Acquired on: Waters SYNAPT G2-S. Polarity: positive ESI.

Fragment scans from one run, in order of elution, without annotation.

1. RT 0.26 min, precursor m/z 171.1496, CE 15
mz,intensity
106.9541,49
116.9289,39
138.9512,100
140.9510,31
140.9676,31
159.0695,35
164.8828,80

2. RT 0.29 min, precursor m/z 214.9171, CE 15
mz,intensity
116.9152,52
116.9275,81
132.9022,61
138.9193,100
140.9190,58
143.0843,68
146.9211,63
158.0952,65
172.0742,100
176.9999,58
187.0515,55
195.8715,52
195.9052,58
196.0735,84

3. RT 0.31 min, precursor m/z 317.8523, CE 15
mz,intensity
127.9981,58
156.8873,83
157.8349,52
158.0242,56
163.9958,40
173.0702,44
184.8840,60
193.8732,100
218.8719,44
228.8639,44
229.8743,40
236.8149,44
237.7409,52
254.8323,40
256.8441,42
256.8894,54
285.1408,48
286.7810,73

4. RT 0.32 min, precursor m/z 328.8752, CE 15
mz,intensity
134.9421,44
140.9601,58
158.9996,69
184.8553,60
187.8302,58
189.9825,51
200.9168,65
215.8473,42
232.8299,100
247.8372,67
249.8366,47
250.8356,49
251.8458,69
269.8428,87
270.8424,64
272.8833,85
289.7719,75
319.8178,47

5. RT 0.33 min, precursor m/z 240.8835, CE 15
mz,intensity
104.1083,69
105.0707,51
112.0238,80
114.9550,44
115.0171,41
133.9109,96
134.1129,39
135.0872,39
140.9598,35
147.0789,61
151.9151,67
168.9250,33
179.9340,43
183.8802,80
200.8580,45
203.8441,37
211.1416,100
222.9029,41

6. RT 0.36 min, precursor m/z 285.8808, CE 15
mz,intensity
111.8939,5
120.9251,6
120.9528,9
134.9448,7
140.9147,6
148.0624,8
172.8663,8
194.8682,10
209.8685,19
209.8740,100
210.8700,8
210.8761,28
210.8824,9
214.8629,7
227.8868,12
231.0733,8
244.9624,7
268.9145,6

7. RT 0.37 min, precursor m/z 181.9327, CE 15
mz,intensity
102.9799,61
116.9901,100
132.9074,61
145.9126,96
149.9101,65

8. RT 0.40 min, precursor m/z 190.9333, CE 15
mz,intensity
107.0513,20
120.0461,16
132.0684,10
132.8988,18
132.9043,100
132.9748,12
133.9062,19
134.1411,12
134.8939,9
135.0405,30
135.0460,13
150.9132,20
150.9185,4

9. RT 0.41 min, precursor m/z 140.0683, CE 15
mz,intensity
105.9260,100
135.6311,76

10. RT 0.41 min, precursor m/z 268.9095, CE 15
mz,intensity
132.9062,100
151.8952,28
156.8907,27
171.8570,26
176.9124,33
209.8696,34
210.8732,38
210.8843,48
212.8835,28
216.9429,30
224.9062,23
227.9069,34
230.8960,29
230.9857,23
231.8555,41
233.1152,24
234.9529,28
254.1282,37

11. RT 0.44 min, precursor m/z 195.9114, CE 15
mz,intensity
102.9225,39
102.9262,55
106.9564,48
116.9286,60
118.0076,54
120.9504,100
128.8707,69
135.9036,40
150.9137,43
150.9291,69
163.7996,57
181.0440,40
181.8894,43

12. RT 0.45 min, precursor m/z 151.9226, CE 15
mz,intensity
106.4281,96
149.3097,100

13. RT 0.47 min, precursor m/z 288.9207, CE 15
mz,intensity
118.9225,53
128.8712,100
131.8823,58
136.8803,65
140.9614,54
144.8657,56
145.8661,45
158.9272,49
161.8903,55
171.8568,60
194.9060,40
203.8675,42
209.8720,83
209.8773,47
209.8907,49
211.8625,91
225.1048,44
229.8713,53

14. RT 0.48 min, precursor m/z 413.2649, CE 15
mz,intensity
136.0475,52
140.0645,74
191.9295,73
208.9079,64
224.9077,50
245.8037,50
246.8231,50
249.8266,73
261.7731,52
278.7840,52
281.8696,57
309.7981,73
311.8331,100
335.7993,73
337.7882,55
355.7964,68
355.8097,68
360.7766,52

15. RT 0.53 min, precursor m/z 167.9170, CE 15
mz,intensity
104.9453,100
116.9322,72
141.0717,48
150.0867,59

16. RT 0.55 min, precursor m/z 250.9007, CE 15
mz,intensity
111.9136,29
117.9313,53
132.9035,46
134.9200,32
149.9085,47
150.9110,50
150.9161,23
155.0962,31
156.0825,22
165.9227,49
184.0942,25
190.8799,32
193.1163,24
194.8299,25
194.8859,23
194.9118,100
208.0782,35
219.9390,59

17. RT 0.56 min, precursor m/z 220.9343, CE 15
mz,intensity
126.9499,22
132.9026,40
133.9060,21
133.9130,100
134.9121,28
134.9166,34
139.0852,47
143.0728,35
144.8690,19
150.1014,36
150.9111,21
150.9159,44
150.9530,28
165.9270,24
179.9105,20
206.8723,49
207.0370,22
218.0904,31

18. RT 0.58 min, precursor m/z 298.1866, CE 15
mz,intensity
121.0758,32
122.0701,14
122.0865,12
133.0751,30
139.0843,7
148.0876,32
149.0923,11
151.0885,17
161.0707,8
165.0909,9
166.0979,49
176.0811,7
178.0948,12
193.1081,100
194.0290,6
194.1103,8
239.1130,53
240.1148,6

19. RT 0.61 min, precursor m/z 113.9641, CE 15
mz,intensity
114.0897,100

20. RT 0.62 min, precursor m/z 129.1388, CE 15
mz,intensity
129.1362,100

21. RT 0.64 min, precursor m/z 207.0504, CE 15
mz,intensity
103.8711,28
103.9100,47
121.0653,27
125.9548,59
126.9305,23
130.8533,42
140.0009,25
140.9095,40
143.1808,35
152.9870,32
158.9141,61
161.0143,54
166.9322,100
174.1935,52
180.0201,31
184.0559,33
185.8912,31
187.0867,24

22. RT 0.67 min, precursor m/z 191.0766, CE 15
mz,intensity
152.9040,100

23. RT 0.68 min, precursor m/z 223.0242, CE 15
mz,intensity
125.5235,79
184.0819,100

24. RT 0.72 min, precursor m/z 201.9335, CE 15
mz,intensity
103.1218,41
115.0864,36
117.0405,41
119.9840,36
124.8974,65
125.1049,90
128.1039,49
130.0789,38
133.0626,50
138.1137,39
161.8650,35
163.0654,44
174.1545,45
177.9839,42
178.8276,46
180.2216,100
189.1564,35
193.0335,39

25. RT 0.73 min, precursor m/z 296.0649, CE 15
mz,intensity
104.1076,100
105.1127,15
118.0500,3
134.1183,4
164.9310,2
192.9261,2
200.0403,3
213.0238,2
214.1088,2
217.8451,4
224.0954,3
233.7955,2
236.9977,5
262.2578,2
292.2227,4

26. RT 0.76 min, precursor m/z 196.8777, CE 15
mz,intensity
100.0403,78
107.0583,100
109.0779,87
124.0550,61
127.0387,91

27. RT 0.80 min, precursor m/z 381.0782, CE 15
mz,intensity
156.0391,98
156.0452,38
162.0387,35
176.0096,32
180.9086,35
185.9608,39
191.1442,54
196.8809,100
214.8521,50
218.9215,51
233.9727,46
238.9959,32
248.9980,42
260.0516,70
263.8528,35
266.0938,35
306.0107,42
381.0821,37

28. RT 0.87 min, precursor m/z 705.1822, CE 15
mz,intensity
250.0913,1
300.0555,1
332.0266,1
333.0919,2
433.0142,1
435.0277,1
435.0399,3
477.1068,1
477.1482,1
577.0623,1
579.0912,2
610.1595,1
705.1820,100

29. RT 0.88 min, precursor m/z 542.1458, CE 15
mz,intensity
129.1027,15
136.0623,100
136.0663,22
159.0279,13
207.0838,13
231.1252,14
237.0907,15
273.0930,16
327.1439,13
340.6898,13
350.0831,14
365.1811,13
379.0608,13
424.1260,22
425.1436,21
454.0747,18
526.2673,14
542.1420,55

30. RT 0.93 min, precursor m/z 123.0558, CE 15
mz,intensity
102.0738,2
103.9586,1
105.8674,1
105.8809,1
106.0307,1
107.8760,2
108.0895,1
109.9366,1
110.1198,1
110.9076,1
111.0966,2
113.8820,3
113.9449,1
114.9503,2
115.9475,1
119.0374,1
119.8426,1
123.0552,100

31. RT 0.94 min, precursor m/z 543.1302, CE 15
mz,intensity
122.9236,12
128.1464,3
186.9133,4
196.8769,7
201.9337,5
202.8864,7
204.0111,4
207.0488,6
212.8516,7
234.8333,3
238.8888,4
299.1043,4
322.7222,3
360.8015,3
392.8709,3
417.3851,5
509.5707,3
543.1308,100

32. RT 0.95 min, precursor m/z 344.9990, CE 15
mz,intensity
120.9888,22
126.0363,25
136.0610,100
151.1375,19
164.9337,17
196.8744,14
202.8889,22
204.8797,18
205.9667,24
211.1207,16
212.8510,48
218.8585,33
221.0241,16
226.9873,16
227.9728,16
234.8247,15
268.0121,20
331.3791,29

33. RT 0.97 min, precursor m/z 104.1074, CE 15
mz,intensity
104.1045,68
104.1110,100

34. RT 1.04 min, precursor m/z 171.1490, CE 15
mz,intensity
100.9350,47
106.9473,97
107.9850,91
109.0741,47
130.9907,100

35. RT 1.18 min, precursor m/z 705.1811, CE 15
mz,intensity
136.0627,14
264.9031,3
297.1246,4
311.9984,5
401.9865,6
405.7250,3
425.0218,4
434.4839,3
435.0351,3
439.0551,3
470.8046,3
471.9914,5
526.9052,3
576.8369,3
591.9376,5
610.9421,4
633.7747,3
705.1799,100

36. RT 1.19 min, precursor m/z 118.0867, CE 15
mz,intensity
102.0480,3
102.0923,3
103.0515,26
103.0547,100
104.0505,5
104.0564,7
118.0838,6

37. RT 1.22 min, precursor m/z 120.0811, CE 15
mz,intensity
102.0459,7
102.0824,2
103.0556,100
103.8986,3
103.9976,2
104.0505,2
104.0576,14
117.0598,3
120.0811,57

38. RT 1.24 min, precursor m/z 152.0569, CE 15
mz,intensity
107.0357,9
107.0988,9
109.0011,7
110.0336,20
119.0398,10
124.0726,7
135.0310,100
136.0105,6
136.0315,8
152.0590,51

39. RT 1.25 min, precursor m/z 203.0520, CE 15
mz,intensity
112.1125,100
115.0741,11
117.0498,19
129.1367,56
130.0618,10
130.9648,11
143.0540,10
144.8659,20
178.0276,13
195.1472,36
197.1014,12

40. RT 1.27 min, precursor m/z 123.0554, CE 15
mz,intensity
102.9296,8
103.9561,7
105.0125,7
109.0389,18
116.9258,7
117.0704,7
123.0545,100

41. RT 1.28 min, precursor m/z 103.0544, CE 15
mz,intensity
102.9290,16
103.0542,100

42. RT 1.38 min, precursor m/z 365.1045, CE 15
mz,intensity
110.0341,14
135.0319,32
136.0303,3
136.9351,2
147.9959,3
152.0574,100
153.0605,17
175.0075,8
185.0936,3
187.9669,3
196.1195,3
203.0542,3
203.9759,2
218.8689,2
265.9720,2
273.0959,3
305.0805,3
365.1051,32

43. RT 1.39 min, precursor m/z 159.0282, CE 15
mz,intensity
101.0966,69
102.0568,73
115.0566,100
130.0634,69
159.0301,54

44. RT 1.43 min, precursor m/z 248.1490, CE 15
mz,intensity
103.0406,32
120.0841,29
120.9706,67
136.0619,46
136.9673,28
139.0864,40
142.1001,35
144.1035,100
147.9851,56
150.0542,72
158.1703,42
160.0467,27
163.9598,49
163.9788,32
173.0512,28
184.0992,32
190.9843,34
191.9763,61

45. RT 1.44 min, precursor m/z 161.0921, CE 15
mz,intensity
102.0938,71
103.0374,38
103.0566,56
117.0573,56
119.0350,69
119.0487,82
120.0794,41
123.0460,100
136.0635,47
146.0711,98
147.0443,73
158.8978,25

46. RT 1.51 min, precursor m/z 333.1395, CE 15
mz,intensity
101.0173,28
112.0873,18
114.0581,19
115.0848,22
117.0724,18
123.0544,20
136.0618,21
136.9821,20
157.0959,17
158.0261,19
160.0443,26
165.1080,18
198.9702,29
200.9647,27
205.0553,35
271.0653,27
289.0745,100
292.1604,22

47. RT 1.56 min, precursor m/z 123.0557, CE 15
mz,intensity
100.9056,3
104.9743,1
105.0459,1
105.8819,2
106.0307,3
110.1051,2
121.0250,1
123.0553,100

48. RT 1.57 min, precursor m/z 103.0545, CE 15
mz,intensity
102.0468,79
103.0547,100

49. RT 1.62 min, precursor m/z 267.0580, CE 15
mz,intensity
109.9538,63
112.0371,86
118.9188,59
119.0727,76
120.0824,64
124.0842,65
124.9177,81
134.8907,80
150.9447,54
166.9505,58
167.0256,58
169.0712,56
179.9728,68
181.0625,66
195.9487,56
203.8000,81
223.1445,58
234.1842,100

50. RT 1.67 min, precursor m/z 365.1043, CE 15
mz,intensity
114.0284,3
114.0385,4
143.0330,4
152.0564,47
160.0462,3
175.0830,3
197.1429,4
201.0668,4
203.0503,7
236.9897,3
241.1555,10
292.8341,4
305.0861,11
306.0876,4
309.9595,4
352.1809,4
355.2027,5
365.1035,100

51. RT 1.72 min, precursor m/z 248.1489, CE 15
mz,intensity
103.0379,100
111.0309,15
116.0332,17
122.0617,11
123.0791,12
123.9522,19
136.0625,20
136.9295,14
139.0591,24
144.1020,58
150.0535,20
150.9802,14
156.0235,22
162.8391,15
171.0669,11
186.0238,15
190.9814,17
248.1503,68

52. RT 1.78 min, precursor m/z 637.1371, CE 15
mz,intensity
234.9982,8
251.0624,12
278.0741,22
279.0586,8
296.0848,8
297.0873,8
319.0182,8
362.0419,21
363.0453,19
364.0408,26
377.0539,18
378.0581,20
379.0517,27
506.0994,13
507.0984,45
508.0942,49
509.0974,12
637.1363,100

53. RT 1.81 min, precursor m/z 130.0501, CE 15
mz,intensity
110.0000,100

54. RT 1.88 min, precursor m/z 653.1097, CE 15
mz,intensity
189.0260,10
300.0572,8
301.0363,12
312.0526,7
318.0683,8
344.0182,10
345.0258,14
346.0140,7
380.0151,10
384.0266,15
523.0696,21
524.0676,29
524.0778,12
525.0732,11
528.0709,9
528.0862,8
635.0936,9
653.1111,100

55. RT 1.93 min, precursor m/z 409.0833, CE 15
mz,intensity
107.0593,4
109.0767,4
113.0168,5
139.0331,9
153.0663,8
154.0684,2
155.0818,5
159.0215,3
185.0379,56
186.0366,3
186.0429,2
199.0726,2
215.0558,3
231.0432,100
232.0444,4
233.0399,11
247.1443,2
265.0337,2

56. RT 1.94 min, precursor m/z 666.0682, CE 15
mz,intensity
146.9443,49
172.9587,69
182.0122,43
185.0401,43
187.9703,48
228.0013,52
231.0437,100
252.9969,41
260.9850,46
288.0642,87
289.0158,61
290.9574,46
292.9542,44
299.9869,61
317.0095,53
318.9485,38
359.9919,71
362.0128,61

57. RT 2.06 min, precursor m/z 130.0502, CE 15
mz,intensity
100.9145,94
130.0469,100

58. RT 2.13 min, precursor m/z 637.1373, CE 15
mz,intensity
233.0026,14
234.9978,18
278.0734,27
279.0592,19
279.0768,18
296.0886,14
362.0427,24
363.0460,31
364.0385,27
364.0500,14
377.0515,24
378.0565,38
379.0446,13
379.0540,40
506.0958,19
507.0986,62
508.0935,64
637.1359,100

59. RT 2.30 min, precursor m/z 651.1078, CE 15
mz,intensity
142.9483,12
183.0049,10
222.9154,15
238.9671,9
288.0606,10
300.0327,12
307.9893,9
312.0457,16
336.9445,9
344.0226,45
346.0278,9
378.0098,23
448.9682,69
522.0552,12
522.0651,13
522.0734,12
524.0683,8
651.1081,100

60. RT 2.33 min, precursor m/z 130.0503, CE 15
mz,intensity
102.9891,100
103.0519,73
117.1294,68

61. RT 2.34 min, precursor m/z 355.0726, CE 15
mz,intensity
104.0106,34
112.0381,37
136.0635,51
177.0343,100
187.1044,57
193.0243,47
235.0204,38
252.9240,37
253.8609,76
254.8462,48
274.9617,53
282.6939,46
293.0535,41
322.0473,40
326.1239,44
337.1096,35
338.0414,38
341.9112,35

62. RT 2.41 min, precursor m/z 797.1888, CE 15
mz,intensity
204.0846,5
278.0759,7
362.0437,10
362.0519,4
377.0533,11
443.0586,5
443.0665,17
506.0959,8
506.1082,5
507.1000,4
524.0906,4
572.1000,6
588.1371,4
668.1520,10
669.1428,4
669.1610,4
780.1742,4
797.1902,100

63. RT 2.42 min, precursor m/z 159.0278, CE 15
mz,intensity
102.0901,100
105.0698,87
113.9659,51
115.0546,30
118.0703,62
120.0434,42
130.0649,98
132.0779,96
133.0601,66
142.0654,77
144.0497,43
144.0778,49

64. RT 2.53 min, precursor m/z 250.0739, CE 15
mz,intensity
133.9109,48
134.0260,47
136.0658,50
148.0631,100
150.9115,64
170.0735,34
170.8677,39
176.9067,36
181.0127,44
182.9724,55
189.9793,42
190.9869,33
190.9929,36
191.8611,35
191.9708,67
191.9982,38
200.8672,33
232.0620,38

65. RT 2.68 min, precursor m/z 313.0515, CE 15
mz,intensity
113.9612,6
114.0943,8
137.0721,8
140.0135,6
141.0158,6
149.0090,7
166.0341,7
168.0310,6
180.0900,7
181.0060,60
181.0128,100
182.0145,7
186.9694,6
189.8710,6
190.9653,8
247.9300,6
258.0627,6
313.0502,15

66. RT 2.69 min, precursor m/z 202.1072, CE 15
mz,intensity
103.0529,31
113.9402,32
118.9232,74
123.0553,38
124.0753,100
126.1008,21
128.9102,31
130.0665,98
132.0861,28
135.0298,24
142.8745,51
144.8831,25
149.9083,28
155.9809,22
156.8927,25
159.0176,31
174.1041,60
177.0287,40

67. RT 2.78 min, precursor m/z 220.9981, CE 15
mz,intensity
104.9609,8
104.9780,7
111.9737,10
119.0494,7
120.0817,9
121.8840,13
123.0441,15
131.0733,7
133.9088,13
137.0425,8
137.0488,28
174.9923,100
175.9977,7
177.0027,7
193.0025,28
194.0008,9
207.0100,8
207.1705,12

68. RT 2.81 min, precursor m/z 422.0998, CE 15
mz,intensity
104.9775,2
110.0359,4
137.0461,66
138.0489,3
156.9847,2
174.9932,64
175.9967,4
193.0019,4
311.0297,100
312.0294,6
312.0391,10
313.0276,3

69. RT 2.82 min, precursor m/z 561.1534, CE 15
mz,intensity
137.0466,9
159.0280,100
160.0307,37
161.0297,2
291.0694,38
292.0725,40
293.0737,10
311.0291,4
326.0397,3
327.0035,6

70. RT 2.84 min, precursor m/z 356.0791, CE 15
mz,intensity
136.9348,16
137.0440,56
137.0499,25
164.9637,15
174.9909,88
174.9957,100
176.9893,14
189.9571,22
191.9700,37
192.9996,21
205.9696,17
207.9653,86
207.9722,24
208.9755,18
220.9965,50
225.9743,21
311.0275,72
311.0370,37

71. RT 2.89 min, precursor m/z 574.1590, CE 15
mz,intensity
159.0277,14
174.0388,100
175.0359,2
175.0427,6
291.0644,3
291.0717,6
306.0800,87
307.0421,5
307.0492,2
307.0830,11
308.0875,2

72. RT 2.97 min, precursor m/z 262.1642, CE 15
mz,intensity
100.0774,14
102.0930,14
120.0435,16
120.0836,22
126.9487,34
137.0447,100
137.0717,15
144.1005,29
145.0505,17
163.9564,15
175.0017,38
190.9636,41
190.9677,37
191.9711,14
192.9736,16
192.9819,79
208.9736,15
215.1363,21

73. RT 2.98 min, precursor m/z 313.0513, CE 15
mz,intensity
127.0334,3
129.1040,5
130.0514,3
136.0636,3
136.9332,7
140.9623,3
163.9690,3
181.0102,100
182.0040,2
182.0132,13
182.0179,3
190.9627,3
208.0395,3
241.1968,4
252.8441,3
252.9205,3
295.1332,4
313.0506,8

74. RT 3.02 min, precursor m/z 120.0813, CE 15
mz,intensity
103.0550,87
104.0593,20
108.9022,10
118.0636,6
120.0799,100
